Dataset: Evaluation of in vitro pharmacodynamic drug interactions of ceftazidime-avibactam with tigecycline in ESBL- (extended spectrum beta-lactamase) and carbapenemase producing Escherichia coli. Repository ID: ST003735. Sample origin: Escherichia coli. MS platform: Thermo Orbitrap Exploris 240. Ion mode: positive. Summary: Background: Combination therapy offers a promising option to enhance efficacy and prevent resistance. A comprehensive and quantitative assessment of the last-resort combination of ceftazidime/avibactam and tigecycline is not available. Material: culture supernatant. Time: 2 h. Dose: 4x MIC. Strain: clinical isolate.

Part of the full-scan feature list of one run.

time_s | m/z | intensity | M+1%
226 | 305.3031 | 7.0e5 | -
226 | 560.3288 | 6.8e5 | -
226 | 233.1703 | 7.9e5 | -
226 | 556.3336 | 6.8e5 | -
226 | 522.3370 | 6.3e5 | -
227 | 461.2427 | 4.3e6 | 26
227 | 231.2186 | 2.1e6 | -
227 | 639.4193 | 1.5e6 | 31
227 | 723.3915 | 1.3e6 | 45
227 | 342.2497 | 1.2e6 | -
227 | 548.3650 | 9.2e5 | -
227 | 583.3924 | 7.5e5 | -
227 | 528.3502 | 7.1e5 | -
228 | 231.1641 | 6.7e6 | -
228 | 86.0947 | 1.4e6 | -
228 | 228.4191 | 7.1e5 | -
230 | 493.2289 | 2.2e6 | -
230 | 279.1335 | 8.9e5 | -
230 | 106.0498 | 7.0e5 | -
231 | 385.2444 | 4.0e6 | 25
231 | 271.1764 | 1.4e6 | -
231 | 221.1033 | 9.8e5 | -
231 | 555.3861 | 6.4e5 | -
232 | 209.1284 | 1.2e6 | -
232 | 259.1287 | 8.9e5 | -
232 | 352.1633 | 6.9e5 | -
232 | 231.2198 | 6.1e5 | -
234 | 221.0921 | 5.7e6 | 11
234 | 542.3545 | 2.4e6 | 26
234 | 627.4067 | 1.8e6 | 35
234 | 229.2014 | 7.7e5 | -
235 | 160.1331 | 3.7e6 | 11
235 | 639.4052 | 6.7e5 | -
238 | 131.1178 | 3.1e6 | 7
238 | 380.2178 | 6.9e5 | -
239 | 426.2022 | 1.7e6 | 39
239 | 779.5129 | 6.0e5 | 47
239 | 120.0807 | 2.6e6 | -
241 | 442.2658 | 1.7e6 | 31
241 | 348.1950 | 1.2e6 | 30
242 | 576.3410 | 1.3e6 | 30
242 | 229.1066 | 1.3e6 | -
244 | 254.1497 | 6.9e5 | -
244 | 512.3343 | 6.7e5 | -
244 | 265.1448 | 6.4e5 | -
245 | 738.4751 | 3.4e6 | 45
245 | 454.2659 | 1.0e6 | -
246 | 295.1762 | 2.7e6 | -
246 | 532.3100 | 1.4e6 | 27
248 | 497.2350 | 2.2e6 | 22
248 | 137.0457 | 1.9e6 | -
248 | 510.2667 | 1.3e6 | -
249 | 392.1927 | 7.3e5 | -
249 | 84.0806 | 6.4e5 | -
250 | 751.5065 | 1.7e6 | 39
250 | 578.3211 | 1.1e6 | -
250 | 548.2840 | 9.2e5 | -
251 | 339.1660 | 3.9e6 | 17
251 | 429.2706 | 7.7e5 | -
251 | 242.1781 | 6.4e5 | -
252 | 70.0638 | 6.7e6 | 7
252 | 229.1329 | 1.0e6 | -
252 | 231.1546 | 9.9e5 | -
252 | 229.0629 | 1.0e6 | -
253 | 72.0807 | 3.6e6 | -
254 | 635.4119 | 3.9e6 | -
254 | 361.1950 | 2.6e6 | -
254 | 267.1613 | 8.3e5 | -
255 | 74.0711 | 4.6e6 | -
255 | 583.3918 | 1.3e6 | -
256 | 183.1491 | 2.3e6 | 17
256 | 531.3579 | 8.9e5 | -
256 | 226.1632 | 6.4e5 | -
256 | 479.2844 | 6.3e5 | -
256 | 84.0805 | 6.1e5 | -
257 | 229.1444 | 4.9e6 | 10
257 | 229.2000 | 3.7e6 | -
257 | 251.1366 | 2.6e6 | 16
257 | 229.1682 | 1.9e6 | -
257 | 636.4155 | 1.5e6 | -
257 | 669.3960 | 1.1e6 | -
257 | 132.1051 | 6.7e5 | -
258 | 540.3219 | 2.0e6 | 23
258 | 587.3869 | 1.8e6 | 25
258 | 467.2973 | 1.4e6 | -
258 | 554.3542 | 9.4e5 | -
258 | 561.2999 | 6.3e5 | -
259 | 432.1892 | 1.6e6 | -
259 | 228.4174 | 1.5e6 | -
259 | 416.2153 | 1.4e6 | -
259 | 656.3648 | 1.1e6 | 34
259 | 267.1103 | 9.9e5 | -
259 | 171.1127 | 6.2e5 | -
260 | 607.3804 | 1.0e6 | 41
261 | 457.3018 | 4.7e6 | 27
261 | 181.0971 | 1.2e6 | -
261 | 543.3608 | 9.1e5 | -
261 | 558.3128 | 7.2e5 | -
262 | 539.3183 | 6.8e6 | -
262 | 229.2021 | 4.5e6 | 13
262 | 742.4698 | 2.1e6 | 51
262 | 562.3260 | 1.1e6 | -
262 | 699.4468 | 9.9e5 | -
262 | 577.2738 | 6.7e5 | -
263 | 536.3051 | 1.0e6 | 36
263 | 701.4434 | 9.5e5 | -
263 | 620.3645 | 8.2e5 | -
264 | 229.1654 | 4.8e6 | -
264 | 334.1793 | 1.4e6 | -
264 | 232.1617 | 1.1e6 | -
264 | 346.2334 | 8.7e5 | -
264 | 611.3753 | 6.0e5 | -
265 | 471.3009 | 3.0e6 | 24
265 | 552.2789 | 1.1e6 | -
265 | 657.4175 | 6.0e5 | -
266 | 698.4438 | 2.8e6 | -
266 | 358.2083 | 1.4e6 | -
266 | 229.1386 | 1.3e6 | -
266 | 229.1725 | 1.1e6 | -
266 | 229.2480 | 9.7e5 | -
266 | 492.2788 | 7.5e5 | -
267 | 225.1599 | 4.3e6 | 16
268 | 508.2527 | 1.0e6 | -
268 | 314.2185 | 6.1e5 | -
268 | 229.1900 | 6.1e5 | -
268 | 591.3527 | 6.0e5 | -
269 | 755.5015 | 1.2e6 | 44
269 | 516.3290 | 9.8e5 | -
270 | 711.4754 | 2.1e6 | 35
270 | 212.0741 | 1.6e6 | -
270 | 242.1777 | 9.1e5 | -
270 | 297.1554 | 6.6e5 | -
271 | 214.0864 | 2.3e6 | 15
271 | 158.0964 | 1.6e6 | -
271 | 229.1091 | 1.6e6 | -
271 | 243.1832 | 1.5e6 | -
271 | 559.3809 | 1.2e6 | -
271 | 242.1796 | 9.1e5 | -
272 | 229.1486 | 5.4e6 | -
272 | 173.1284 | 3.9e6 | -
272 | 473.2967 | 3.7e6 | 28
272 | 417.2165 | 2.6e6 | -
272 | 221.0920 | 1.5e6 | -
272 | 685.4097 | 8.1e5 | -
273 | 201.1234 | 5.3e6 | 11
273 | 423.2601 | 3.7e6 | -
273 | 229.1672 | 1.4e6 | -
274 | 663.4279 | 2.7e6 | 33
274 | 530.3544 | 2.1e6 | -
274 | 173.1396 | 7.5e5 | -
275 | 166.0824 | 1.9e6 | -
275 | 167.0832 | 8.8e5 | -
275 | 297.1265 | 8.6e5 | -
275 | 399.2713 | 6.3e5 | -
276 | 392.2179 | 2.5e6 | 30
276 | 424.2635 | 1.0e6 | -
276 | 627.3784 | 9.5e5 | -
277 | 302.2072 | 2.5e6 | 20
277 | 433.2444 | 8.9e5 | -
278 | 136.0756 | 1.6e6 | -
278 | 311.1024 | 6.7e6 | 21
278 | 70.0649 | 6.0e6 | -
278 | 523.3123 | 4.8e6 | 28
278 | 626.3753 | 2.8e6 | -
278 | 207.0876 | 1.4e6 | -
278 | 104.0527 | 8.2e5 | -
278 | 130.0974 | 8.0e5 | -
278 | 278.1384 | 7.2e5 | -
278 | 354.2133 | 6.3e5 | -
278 | 654.3490 | 6.2e5 | -
279 | 263.1291 | 4.5e6 | -
279 | 564.3385 | 2.0e6 | 25
279 | 136.0743 | 1.2e6 | -
279 | 317.1469 | 7.6e5 | -
280 | 166.0813 | 4.4e6 | -
280 | 103.0541 | 3.2e6 | -
280 | 557.2964 | 2.8e6 | 38
280 | 314.2073 | 2.7e6 | -
280 | 546.3493 | 2.6e6 | 28
280 | 287.1713 | 2.6e6 | -
280 | 263.1253 | 1.6e6 | -
280 | 589.3225 | 1.5e6 | 39
280 | 166.0798 | 1.3e6 | -
280 | 296.1624 | 1.0e6 | -
280 | 666.3341 | 8.2e5 | -
280 | 557.3652 | 6.2e5 | -
280 | 601.3269 | 6.1e5 | -
281 | 166.0917 | 3.5e6 | -
281 | 187.1441 | 3.3e6 | -
281 | 333.1208 | 1.1e6 | -
281 | 471.2921 | 1.0e6 | -
281 | 166.0946 | 7.4e5 | -
282 | 586.3078 | 9.1e5 | -
282 | 84.0807 | 6.6e5 | -
283 | 229.1573 | 5.2e6 | -
283 | 354.1998 | 4.3e6 | 18
283 | 295.1761 | 1.5e6 | -
283 | 166.0579 | 1.5e6 | -
283 | 562.3704 | 1.4e6 | -
283 | 523.2395 | 1.3e6 | -
283 | 120.0777 | 1.3e6 | -
283 | 620.2918 | 7.9e5 | -
283 | 173.1097 | 7.5e5 | -
284 | 166.0896 | 6.3e6 | 13
284 | 542.3543 | 1.4e6 | -
284 | 600.3232 | 1.4e6 | -
284 | 166.0933 | 1.4e6 | -
284 | 166.1164 | 1.1e6 | -
284 | 263.1129 | 1.0e6 | -
284 | 612.3053 | 1.0e6 | -
284 | 577.3420 | 9.1e5 | -
284 | 443.2499 | 7.4e5 | -
284 | 159.1127 | 6.2e5 | -
285 | 103.0542 | 4.5e6 | -
285 | 263.1955 | 2.2e6 | -
285 | 266.1463 | 1.3e6 | -
285 | 192.1018 | 1.1e6 | -
285 | 316.1864 | 6.7e5 | -
286 | 149.0596 | 8.1e6 | -
286 | 491.2861 | 7.4e6 | 29
286 | 370.1737 | 7.3e6 | 19
286 | 537.2551 | 3.2e6 | -
286 | 288.1486 | 3.1e6 | 13
286 | 126.1008 | 3.1e6 | -
286 | 580.3336 | 2.2e6 | -
286 | 190.0861 | 2.0e6 | -
286 | 107.0491 | 1.4e6 | -
286 | 302.0980 | 9.9e5 | -
286 | 65.7845 | 9.5e5 | -
286 | 178.0862 | 9.4e5 | -
286 | 286.1240 | 9.2e5 | -
286 | 86.0944 | 8.6e5 | -
286 | 171.1029 | 7.5e5 | -
286 | 71.0673 | 6.2e5 | -
287 | 525.2703 | 7.8e6 | 38
287 | 264.1365 | 5.9e6 | -
287 | 65.7851 | 2.6e6 | -
287 | 611.3585 | 9.8e5 | -
287 | 120.0843 | 9.1e5 | -
287 | 355.2337 | 8.9e5 | -
287 | 245.1283 | 8.6e5 | -
287 | 346.2334 | 8.2e5 | -
287 | 152.0566 | 7.6e5 | -
287 | 157.0970 | 6.5e5 | -
288 | 264.1360 | 7.9e6 | -
288 | 131.0490 | 4.0e6 | -
288 | 166.0564 | 1.9e6 | -
288 | 166.1149 | 1.9e6 | -
288 | 304.1651 | 1.7e6 | -
288 | 166.0752 | 1.2e6 | -
288 | 267.1103 | 9.3e5 | -
288 | 229.1658 | 8.0e5 | -
288 | 547.2519 | 7.6e5 | -
288 | 335.1712 | 6.6e5 | -
289 | 166.0824 | 5.3e6 | -
289 | 168.0904 | 3.1e6 | -
289 | 263.0826 | 2.0e6 | -
289 | 263.1560 | 1.4e6 | -
289 | 263.1190 | 1.2e6 | -
289 | 285.0636 | 6.0e5 | -
290 | 301.0947 | 4.9e6 | -
290 | 285.1208 | 4.7e6 | -
290 | 305.1737 | 3.8e6 | -
290 | 263.0794 | 2.7e6 | -
290 | 576.3386 | 2.5e6 | -
290 | 509.2389 | 2.2e6 | 30
290 | 481.2653 | 1.6e6 | -
290 | 263.1217 | 1.2e6 | -
290 | 150.0629 | 9.8e5 | -
290 | 581.3370 | 8.5e5 | -
290 | 538.2584 | 7.8e5 | -
290 | 468.2812 | 7.2e5 | -
291 | 610.3550 | 3.3e6 | -
291 | 263.1980 | 2.9e6 | -
291 | 263.1533 | 2.3e6 | -
291 | 228.4176 | 1.8e6 | -
291 | 214.0861 | 1.5e6 | -
291 | 513.2680 | 7.9e5 | -
291 | 121.0777 | 7.7e5 | -
291 | 452.2499 | 7.1e5 | -
292 | 634.3072 | 1.5e6 | -
292 | 158.0964 | 1.2e6 | -
292 | 409.2159 | 8.6e5 | -
292 | 527.2761 | 6.8e5 | -
292 | 247.1076 | 5.9e6 | 14
292 | 516.3387 | 2.6e6 | 31
292 | 352.1631 | 8.2e5 | -
292 | 636.3595 | 6.6e5 | -
294 | 550.3229 | 7.4e6 | 27
294 | 408.2127 | 2.6e6 | -
294 | 258.1824 | 1.1e6 | -
294 | 132.0883 | 7.4e5 | -
294 | 489.2553 | 6.5e5 | -
294 | 540.2899 | 6.5e5 | -
295 | 289.1950 | 1.2e6 | -
296 | 326.1474 | 3.3e6 | 16
296 | 256.1680 | 2.6e6 | -
296 | 256.1844 | 2.2e6 | -
296 | 197.1283 | 1.8e6 | -
296 | 648.3108 | 9.9e5 | -
297 | 388.1299 | 8.4e5 | -
297 | 608.3647 | 6.0e5 | -
298 | 288.1916 | 6.5e6 | -
298 | 257.1739 | 5.2e6 | -
298 | 503.2707 | 3.5e6 | 31
298 | 626.3976 | 1.7e6 | -
298 | 310.1733 | 1.7e6 | -
298 | 87.0933 | 1.3e6 | -
298 | 158.1174 | 1.1e6 | -
298 | 143.1178 | 1.0e6 | -
298 | 371.2651 | 8.8e5 | -
298 | 64.0446 | 6.6e5 | -
299 | 132.1222 | 3.1e6 | -
299 | 72.0806 | 2.0e6 | -
299 | 291.1336 | 1.9e6 | -
299 | 171.1126 | 1.4e6 | -
299 | 86.1072 | 1.3e6 | -
299 | 599.3261 | 8.0e5 | -
299 | 410.1880 | 7.5e5 | -
299 | 408.1877 | 6.5e5 | -
300 | 133.0988 | 3.7e6 | -
300 | 145.1334 | 1.1e6 | -
300 | 599.3756 | 1.1e6 | -
300 | 563.3542 | 7.6e5 | -
300 | 374.1473 | 7.6e5 | -
300 | 367.1051 | 6.2e5 | -
301 | 380.2177 | 3.8e6 | 25
301 | 254.1516 | 3.3e6 | -
301 | 336.1916 | 2.3e6 | -
301 | 492.2124 | 2.1e6 | 33
301 | 254.1489 | 1.5e6 | -
301 | 393.2106 | 1.2e6 | -
301 | 557.2965 | 1.1e6 | -
301 | 642.3488 | 9.0e5 | -
301 | 293.1606 | 7.8e5 | -
301 | 311.1713 | 7.2e5 | -
302 | 334.1758 | 2.3e6 | 29
302 | 598.3228 | 1.4e6 | -
302 | 591.2808 | 1.1e6 | -
302 | 440.2138 | 1.1e6 | -
302 | 414.2346 | 6.1e5 | -
302 | 418.1735 | 6.0e5 | -
302 | 727.3541 | 5.9e5 | -
303 | 321.1556 | 1.2e6 | -
303 | 582.2951 | 9.4e5 | 60
303 | 734.3162 | 6.0e5 | -
304 | 255.1583 | 6.4e6 | 9
304 | 624.3820 | 3.1e6 | 36
304 | 633.3597 | 2.9e6 | 43
304 | 409.1845 | 2.7e6 | -
304 | 160.1080 | 1.3e6 | -
304 | 330.2021 | 1.0e6 | -
304 | 725.3390 | 9.0e5 | -
304 | 63.5407 | 8.9e5 | -
304 | 186.1123 | 8.1e5 | -
304 | 598.3916 | 6.2e5 | -
305 | 195.1127 | 3.2e6 | -
305 | 72.0806 | 2.8e6 | -
305 | 230.1861 | 1.5e6 | -
306 | 254.2179 | 6.0e5 | -
306 | 74.0599 | 4.9e6 | -
306 | 263.1352 | 1.6e6 | -
306 | 69.0697 | 1.1e6 | -
306 | 281.0986 | 9.5e5 | -
307 | 371.2399 | 2.9e6 | 28
307 | 390.1692 | 1.8e6 | 25
307 | 372.1764 | 1.6e6 | 20
307 | 397.2556 | 1.3e6 | 38
308 | 302.2073 | 2.0e6 | 19
309 | 84.0804 | 6.5e5 | -
310 | 120.0654 | 2.3e6 | -
310 | 440.2500 | 1.5e6 | 26
310 | 117.1021 | 1.2e6 | -
310 | 458.2285 | 1.1e6 | 24
310 | 322.1759 | 8.1e5 | -
311 | 646.3913 | 2.1e6 | 39
311 | 183.1127 | 6.0e5 | -
312 | 74.0599 | 4.3e6 | -
312 | 428.2501 | 1.6e6 | 26
312 | 708.4282 | 8.1e5 | -
313 | 240.1454 | 3.5e6 | 12
313 | 259.1440 | 2.5e6 | -
313 | 579.2990 | 7.3e5 | 37
313 | 243.1161 | 7.0e5 | -
313 | 316.1864 | 6.2e5 | -
313 | 277.0850 | 6.2e5 | -
313 | 577.3704 | 6.1e5 | -
314 | 686.4226 | 2.8e6 | 44
314 | 277.1677 | 1.8e6 | -
314 | 635.3756 | 1.6e6 | 35
314 | 361.2161 | 1.6e6 | 9
314 | 181.0971 | 1.2e6 | -
314 | 625.3368 | 9.5e5 | 30
314 | 450.2192 | 7.3e5 | -
314 | 265.1116 | 7.1e5 | -
314 | 192.1018 | 6.6e5 | -
315 | 595.3266 | 7.9e6 | 32
315 | 649.3911 | 1.1e6 | 43
316 | 118.0861 | 6.9e6 | -
316 | 593.3650 | 4.4e6 | 30
